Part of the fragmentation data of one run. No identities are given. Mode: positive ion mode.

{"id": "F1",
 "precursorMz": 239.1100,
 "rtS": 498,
 "masses": [221.258, 161.152, 105.097, 220.247, 210.238, 194.173, 123.127, 211.244],
 "heights": [100, 53, 26, 10, 8, 6, 5, 4]}

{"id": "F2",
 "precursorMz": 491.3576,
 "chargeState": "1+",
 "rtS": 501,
 "masses": [116.107, 377.262, 117.110, 376.259, 140.143],
 "heights": [100, 43, 26, 15, 4]}

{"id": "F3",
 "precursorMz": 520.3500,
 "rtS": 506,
 "masses": [144.138, 145.141, 119.049, 142.122, 377.260, 143.126, 133.086, 291.182, 283.118, 106.908, 376.254, 502.492, 97.065, 302.174, 271.771, 329.852, 456.097, 417.047],
 "heights": [100, 46, 27, 25, 16, 15, 13, 10, 10, 10, 9, 8, 7, 7, 6, 6, 6, 6]}

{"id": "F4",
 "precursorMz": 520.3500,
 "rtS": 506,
 "masses": [460.509, 145.131, 503.534, 502.413, 377.426, 144.096, 462.556, 403.358, 457.487, 384.426, 475.520, 283.023, 488.446, 383.430, 509.199, 459.776, 376.466, 485.565],
 "heights": [100, 43, 40, 36, 12, 10, 10, 8, 7, 6, 6, 6, 6, 6, 6, 6, 5, 5]}

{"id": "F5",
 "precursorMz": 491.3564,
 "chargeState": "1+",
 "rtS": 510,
 "masses": [376.412, 433.419, 377.195],
 "heights": [100, 11, 9]}

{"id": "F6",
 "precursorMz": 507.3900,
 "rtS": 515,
 "masses": [395.444, 132.139, 376.432, 489.480, 353.439],
 "heights": [100, 47, 21, 13, 5]}

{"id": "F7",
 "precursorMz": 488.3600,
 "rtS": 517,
 "masses": [376.403, 470.393, 471.482, 377.379],
 "heights": [100, 12, 9, 6]}

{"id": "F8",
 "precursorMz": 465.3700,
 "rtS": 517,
 "masses": [377.408, 376.436, 378.450, 447.488, 420.464, 395.403, 448.482, 414.302, 433.398, 405.348],
 "heights": [100, 81, 70, 13, 12, 9, 6, 5, 5, 4]}

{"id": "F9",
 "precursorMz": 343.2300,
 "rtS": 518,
 "masses": [325.344, 260.276, 223.205, 297.325, 283.349, 326.332, 258.319, 299.333, 221.268, 273.344, 311.372, 313.295, 255.303],
 "heights": [100, 20, 14, 13, 12, 11, 9, 7, 6, 5, 4, 4, 4]}

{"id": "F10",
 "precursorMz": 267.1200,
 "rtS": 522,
 "masses": [249.274, 151.106, 149.155, 119.094, 169.127, 113.110, 123.166, 221.242, 135.073, 131.104],
 "heights": [100, 11, 10, 9, 7, 5, 5, 5, 4, 4]}

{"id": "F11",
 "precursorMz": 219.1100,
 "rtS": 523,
 "masses": [201.216, 191.167, 192.162, 135.069, 149.094, 177.223, 161.181, 123.151, 159.197, 119.122, 173.199, 202.082, 147.138, 145.065, 177.966],
 "heights": [100, 66, 48, 35, 30, 24, 12, 10, 10, 9, 7, 6, 6, 5, 5]}

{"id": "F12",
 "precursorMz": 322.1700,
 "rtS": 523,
 "masses": [304.311, 266.253, 238.172, 248.157, 305.263, 250.198, 156.124, 277.261, 276.263, 303.341, 262.312, 140.091, 286.224, 280.338, 264.327, 237.273, 220.257, 210.203],
 "heights": [100, 53, 38, 31, 13, 12, 11, 9, 9, 9, 8, 8, 8, 7, 6, 5, 5, 5]}

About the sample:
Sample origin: Homo sapiens
Instrument: LTQ Orbitrap Velos
Study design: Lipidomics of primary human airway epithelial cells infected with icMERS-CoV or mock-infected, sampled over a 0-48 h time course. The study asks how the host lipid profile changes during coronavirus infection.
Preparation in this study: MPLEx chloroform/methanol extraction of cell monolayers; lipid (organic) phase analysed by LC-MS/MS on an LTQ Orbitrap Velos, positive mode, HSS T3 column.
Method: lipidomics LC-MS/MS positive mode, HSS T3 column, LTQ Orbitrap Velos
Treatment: icMERS-CoV infection
Time: 48 h
Material: primary human airway epithelial cells
Data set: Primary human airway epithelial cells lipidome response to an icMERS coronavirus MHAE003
